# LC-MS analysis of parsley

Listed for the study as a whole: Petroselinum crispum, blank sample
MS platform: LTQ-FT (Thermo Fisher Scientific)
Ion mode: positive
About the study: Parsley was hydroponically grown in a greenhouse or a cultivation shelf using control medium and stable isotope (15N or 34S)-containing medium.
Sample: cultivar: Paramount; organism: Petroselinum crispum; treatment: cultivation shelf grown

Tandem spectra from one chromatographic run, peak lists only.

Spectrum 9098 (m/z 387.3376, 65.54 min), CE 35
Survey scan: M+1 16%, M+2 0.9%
328.3013	999
188.0599	886
176.0110	127
231.2378	51

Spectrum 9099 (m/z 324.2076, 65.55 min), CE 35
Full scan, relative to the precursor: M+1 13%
268.1347	999

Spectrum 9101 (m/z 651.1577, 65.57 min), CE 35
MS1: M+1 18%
271.0747	999
519.1918	666
433.1385	52
565.1657	51
475.1440	43

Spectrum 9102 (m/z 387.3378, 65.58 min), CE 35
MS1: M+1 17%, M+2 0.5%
328.2803	999
188.0699	979
176.1008	144
286.2632	60
299.3307	44

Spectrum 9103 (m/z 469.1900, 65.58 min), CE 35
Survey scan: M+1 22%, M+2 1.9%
262.1717	999
261.1486	866
451.3850	143
452.3904	126
294.2188	94
293.1691	59

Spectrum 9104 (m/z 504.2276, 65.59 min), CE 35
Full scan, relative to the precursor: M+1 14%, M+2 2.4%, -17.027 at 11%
469.1247	999
389.2563	560
430.1020	467
459.4546	413
486.0318	411
407.0191	286
487.3761	285
427.0975	253
241.1452	245
453.7002	231
466.7258	213
462.1524	203
486.6505	193
370.3182	181
260.8755	173
495.5220	163
460.4165	143
440.2732	143
482.9510	140
457.7302	133
393.3885	133
414.4543	133
421.9189	123
356.3644	123
357.3994	123
402.2081	123
465.9562	123
326.1965	103

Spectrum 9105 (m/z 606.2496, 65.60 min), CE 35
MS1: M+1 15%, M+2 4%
531.1368	999
588.4059	129
503.3696	67

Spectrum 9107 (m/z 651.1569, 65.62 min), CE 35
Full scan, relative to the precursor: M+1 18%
271.0463	999
519.1392	625
565.1459	71
475.1451	46

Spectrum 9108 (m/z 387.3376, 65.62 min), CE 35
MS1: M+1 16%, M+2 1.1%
328.2633	999
188.0428	961
176.1013	116
231.1911	58
286.2788	45
299.3104	41

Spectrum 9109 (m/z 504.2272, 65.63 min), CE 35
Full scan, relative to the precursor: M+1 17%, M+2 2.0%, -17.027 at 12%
469.1295	999
485.3706	874
486.4500	841
495.1267	771
487.2596	462
429.7941	415
439.3401	383
459.1936	366
271.1478	314
441.1326	314
424.8038	282
468.3783	265
324.2704	249
381.2179	245
260.7288	233
234.2538	230
331.2277	216
166.0510	216
452.2712	213
347.0947	201
387.7581	201
341.7192	199
369.3111	188
273.9208	184
167.1250	183
472.4430	167
200.1228	151
290.2041	151

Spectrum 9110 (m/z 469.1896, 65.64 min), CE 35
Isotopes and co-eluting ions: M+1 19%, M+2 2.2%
261.1654	999
262.2563	957
294.1954	107
293.1568	95
451.3211	92
452.3514	80

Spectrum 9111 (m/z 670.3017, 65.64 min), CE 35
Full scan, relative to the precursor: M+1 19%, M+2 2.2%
491.1886	999
638.3246	950
523.2709	771
509.2464	714
595.3636	524
541.1523	479
652.3488	266
431.3056	207
505.2466	169
295.1594	139
563.4676	103
363.2414	95
267.0204	82
620.4410	71
473.2853	57
388.4539	53
492.0970	43

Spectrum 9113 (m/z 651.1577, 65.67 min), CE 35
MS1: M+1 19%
271.0997	999
519.2390	640
565.1276	55
433.1977	47

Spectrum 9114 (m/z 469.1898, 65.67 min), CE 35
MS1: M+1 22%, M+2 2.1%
261.1489	999
262.1750	682
293.1017	96
452.3715	67
294.2185	52
451.3212	52
234.1914	42
233.1944	41

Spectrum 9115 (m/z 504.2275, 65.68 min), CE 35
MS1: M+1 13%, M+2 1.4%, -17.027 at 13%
430.4730	999
486.4562	961
469.0399	812
439.4674	507
357.3336	455
487.3515	414
476.2874	366
466.9942	308
479.5669	251
495.6778	232
271.3120	175
446.8702	173
179.1998	172
438.7516	166
462.8465	147
314.8864	145
466.2384	139
365.1355	127
308.1921	121
445.1285	120
472.2657	102
454.8634	102
324.1631	102
372.6520	102
388.0549	102
436.2166	102
431.1443	101
340.0888	94

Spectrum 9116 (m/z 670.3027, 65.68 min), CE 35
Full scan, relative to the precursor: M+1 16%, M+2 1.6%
491.1981	999
638.2476	950
509.2869	881
523.3163	720
541.1943	498
595.4236	455
505.2664	190
652.4175	150
363.1894	131
331.1522	121
620.2486	107
431.2191	94
295.0048	86
651.5817	72
313.2482	61
473.3958	56
420.2907	55
563.3359	55
345.3649	55

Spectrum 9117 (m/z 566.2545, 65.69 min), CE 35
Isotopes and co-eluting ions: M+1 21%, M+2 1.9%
548.2905	999
549.3505	462
491.2801	339
388.1917	254
419.3137	254
420.2541	252
437.2665	219
401.3220	170
273.1037	144
473.2739	139
404.2839	138
557.4785	124
316.2164	103
274.2346	92
501.9835	92
259.2277	79
367.3471	73
492.4484	65
271.2152	64
463.2985	63
520.2555	59
438.3179	59
179.0571	47
522.3902	47
291.3254	47
389.3073	47
402.2709	46
530.3304	43

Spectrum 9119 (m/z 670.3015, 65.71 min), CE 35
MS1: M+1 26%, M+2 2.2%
638.2905	999
491.2280	919
509.3042	736
523.2468	605
595.3425	418
541.2737	351
652.4072	162
505.3541	137
331.1957	132
294.9760	128
431.4044	114
563.3091	88
313.2858	87
620.4166	71
267.1023	66
473.2946	59
363.3440	56
308.2007	47
492.2833	45
345.3135	41

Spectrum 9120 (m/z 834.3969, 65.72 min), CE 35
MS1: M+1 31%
705.4449	999
559.5325	92
330.2812	53

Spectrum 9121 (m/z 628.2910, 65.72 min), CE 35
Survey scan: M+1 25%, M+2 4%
596.1348	999
564.2988	405

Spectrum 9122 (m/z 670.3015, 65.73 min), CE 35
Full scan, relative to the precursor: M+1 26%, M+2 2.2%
509.1939	999
638.3336	955
491.2248	856
492.3445	721
541.2462	710
639.3806	694
523.2726	587
510.2982	523
595.3809	418
524.2962	416
596.3172	340
542.2928	275
652.2880	230
653.3609	151
295.0742	139
331.1769	119
505.3347	115
620.3953	97
432.2295	91
267.1282	88
621.4692	83
506.4528	77
564.3386	72
332.1505	54
431.2630	53
345.3185	53
493.4691	50
363.3362	43

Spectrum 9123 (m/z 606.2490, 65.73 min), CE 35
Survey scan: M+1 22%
531.2968	999
588.2717	324
562.3385	115
570.3825	110
281.2247	62
299.2452	62
428.3484	61
356.3585	61
245.2534	57
541.7515	56
317.2976	45
459.3498	43

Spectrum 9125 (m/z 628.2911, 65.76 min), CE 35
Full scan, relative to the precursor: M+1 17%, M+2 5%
596.1594	999
564.2656	405

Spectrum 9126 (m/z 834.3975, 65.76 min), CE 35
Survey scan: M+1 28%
705.3975	999
559.3055	93
330.1764	87
816.3842	64
688.4214	50
276.1816	44

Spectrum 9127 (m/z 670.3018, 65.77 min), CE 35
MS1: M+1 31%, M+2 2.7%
638.3120	999
491.2405	921
509.2402	781
523.2757	674
541.2135	595
492.2759	420
639.3326	392
595.3647	357
524.3569	237
510.2383	235
542.1550	187
596.4563	178
295.0969	156
652.3945	135
505.3094	125
431.3845	123
331.1636	102
620.4364	95
653.2663	67
506.2961	66
313.0972	64
363.1721	59
473.2930	56
308.2376	55
563.3985	55
267.2133	48
621.3554	41

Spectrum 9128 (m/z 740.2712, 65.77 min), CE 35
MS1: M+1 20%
665.2171	999
722.3448	239
721.5368	164
647.1286	77
589.3216	67
610.2636	55
611.2851	42

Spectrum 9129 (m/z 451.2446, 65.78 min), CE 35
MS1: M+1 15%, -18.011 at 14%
433.3210	999
243.2534	280
422.3599	277
318.2672	254
407.1619	153
272.2807	149
365.3118	148
347.1763	140
417.3222	127
319.1736	121
423.3008	111
373.8409	109
305.2173	105
441.9321	105
156.1392	97
293.0624	94
346.2012	87
401.4253	79
361.3289	70
287.2025	61
282.3017	60
410.2445	58
291.1434	58
326.7676	53
415.4276	53
158.9384	53
295.2302	49
389.4489	49

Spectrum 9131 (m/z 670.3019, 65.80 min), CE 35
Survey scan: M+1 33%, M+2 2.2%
638.2748	999
491.2489	976
509.2489	956
541.1841	717
523.2498	639
639.4097	505
595.3889	472
492.2437	466
510.2423	380
524.3413	282
596.4307	248
542.2429	206
505.3021	170
295.0991	151
652.3542	135
620.4153	125
331.2242	124
313.2452	101
431.2518	85
653.3605	85
506.2677	84
363.1540	80
621.2858	62
563.3356	59
432.4134	54
308.0312	53
267.1982	52
493.1678	41

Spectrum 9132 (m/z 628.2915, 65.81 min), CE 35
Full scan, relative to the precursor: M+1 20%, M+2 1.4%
596.2326	999
564.1987	434

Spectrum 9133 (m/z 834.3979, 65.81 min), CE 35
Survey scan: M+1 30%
705.3620	999
330.2254	87
559.2505	75

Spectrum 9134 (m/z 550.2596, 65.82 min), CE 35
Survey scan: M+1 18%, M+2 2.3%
403.2398	999
532.3707	160
421.1348	125
189.0447	77
475.2681	74
300.1728	54
372.4337	43

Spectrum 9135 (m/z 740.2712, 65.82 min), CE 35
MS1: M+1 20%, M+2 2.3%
665.2195	999
722.3458	201
721.4078	92
610.3943	66
647.3012	48

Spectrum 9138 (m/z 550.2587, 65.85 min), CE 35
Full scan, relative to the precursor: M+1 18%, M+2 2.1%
403.3193	999
532.4135	122
421.2724	91
189.0286	65
475.4083	46
318.2408	43

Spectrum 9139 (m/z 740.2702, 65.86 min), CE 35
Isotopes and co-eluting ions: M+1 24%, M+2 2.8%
665.3176	999
722.4086	234
721.5923	99
647.2309	90
610.3165	68

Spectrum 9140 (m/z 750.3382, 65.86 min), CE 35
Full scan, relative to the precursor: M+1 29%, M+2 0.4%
603.3846	999
604.3550	322
621.2646	188
475.3815	65
622.3500	46
379.2564	41
732.4332	40

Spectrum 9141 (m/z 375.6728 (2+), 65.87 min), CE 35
508.2415	999
243.1897	536
366.7062	120
491.3754	95
357.2144	59
277.2550	59
254.6343	55
281.6747	52
347.2460	45
621.3863	44

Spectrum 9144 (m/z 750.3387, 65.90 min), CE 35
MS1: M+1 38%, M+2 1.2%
603.3835	999
604.3714	272
621.3007	189
475.3752	59
379.2712	41

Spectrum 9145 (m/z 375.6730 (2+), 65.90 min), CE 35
508.3418	999
243.1675	448
366.6175	110
491.2486	69
733.3739	63
357.2102	53
254.6406	50
277.2908	47
281.6600	45

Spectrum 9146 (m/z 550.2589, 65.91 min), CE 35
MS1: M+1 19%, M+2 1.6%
403.2766	999
421.2399	109
532.4496	94
189.0262	65
475.2975	54
372.3261	44

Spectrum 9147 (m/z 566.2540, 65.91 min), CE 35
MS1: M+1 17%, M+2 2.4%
548.3221	999
271.0757	441
419.2776	303
547.4913	206
401.3317	201
388.3577	190
433.1157	187
272.0905	161
556.5198	139
491.2709	126
437.3202	125
404.3765	115
434.1398	96
316.3085	84
275.2422	83
179.0003	82
473.3945	81
490.2482	72
274.1064	57
273.1829	56
233.0598	45
306.0110	44
308.2645	43
500.9440	43
492.6994	41
557.3624	40

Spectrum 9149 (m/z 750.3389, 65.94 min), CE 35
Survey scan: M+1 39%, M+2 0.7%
603.3697	999
621.2497	141
475.3386	61

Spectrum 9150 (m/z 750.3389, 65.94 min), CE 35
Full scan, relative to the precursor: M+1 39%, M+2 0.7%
603.3952	999
604.3585	201
621.2282	171
475.3837	61

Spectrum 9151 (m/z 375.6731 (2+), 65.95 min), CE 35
508.2202	999
243.1277	495
366.6653	108
491.1922	87
254.5609	53
281.6592	48
733.4634	47
277.2443	42

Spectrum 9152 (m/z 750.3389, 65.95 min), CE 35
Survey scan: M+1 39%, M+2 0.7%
604.4068	999
605.3112	333
603.5297	291
622.3316	179
476.3601	63
621.4918	58
623.3124	41
733.4060	41

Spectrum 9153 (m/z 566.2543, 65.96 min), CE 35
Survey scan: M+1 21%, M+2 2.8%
548.1667	999
271.1415	426
419.3882	252
433.0513	164
473.3115	163
272.1359	148
404.2786	138
434.1829	137
388.3489	137
437.3408	128
401.1552	127
491.3107	117
556.6160	103
557.3996	72
306.1425	70
323.9525	62
179.0851	58
418.7373	58
274.1595	55
490.3566	55
316.2841	54
502.1356	54
504.4689	48
403.2793	41

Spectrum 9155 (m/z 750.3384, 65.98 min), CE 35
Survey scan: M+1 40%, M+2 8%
604.4573	999
603.6131	285
605.4163	246
622.3085	177
476.4114	57
621.4850	48
623.3275	44

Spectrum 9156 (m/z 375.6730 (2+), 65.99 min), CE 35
508.2139	999
243.1611	499
366.8233	144
509.2412	96
491.2513	84
281.6777	78
254.6034	61
733.2964	52
277.2310	43

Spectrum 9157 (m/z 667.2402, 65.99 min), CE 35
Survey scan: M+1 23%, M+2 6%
505.1531	999
649.3183	529
648.4568	276
538.0756	198
533.7707	191
323.1102	163
621.1254	156
657.9274	141
643.4277	132
591.3823	129
644.3041	129
282.2977	98
630.9406	96
650.4343	89
608.7780	80
548.3080	77
619.2311	74
437.3402	70
199.0151	70
374.0006	68
651.7059	68
473.5416	66
454.3203	65
602.7242	65
606.3784	61
658.5859	61
565.2331	61
622.3126	58

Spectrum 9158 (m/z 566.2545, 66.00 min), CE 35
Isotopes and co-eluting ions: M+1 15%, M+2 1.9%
548.3927	999
547.7290	493
271.0573	480
419.2301	335
437.1116	315
433.0929	273
306.0977	219
401.3461	210
388.3572	190
473.2525	176
272.1897	173
324.1621	164
404.2281	150
434.1091	136
557.2455	129
556.3256	116
491.3148	113
490.3100	109
316.2781	87
288.0117	85
273.2435	80
274.1872	72
258.9500	65
530.3090	63
501.0829	63
275.2438	59
179.0944	58
420.2792	55

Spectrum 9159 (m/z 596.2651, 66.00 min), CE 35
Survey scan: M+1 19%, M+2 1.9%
564.1732	999
435.3436	356
578.3596	182
467.1995	119
521.3287	108
489.1377	86
229.0977	69
313.0860	49

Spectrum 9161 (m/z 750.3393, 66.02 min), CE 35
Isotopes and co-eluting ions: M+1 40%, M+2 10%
604.4272	999
605.3640	262
603.4225	188
622.2982	165
476.3817	46
623.4175	45
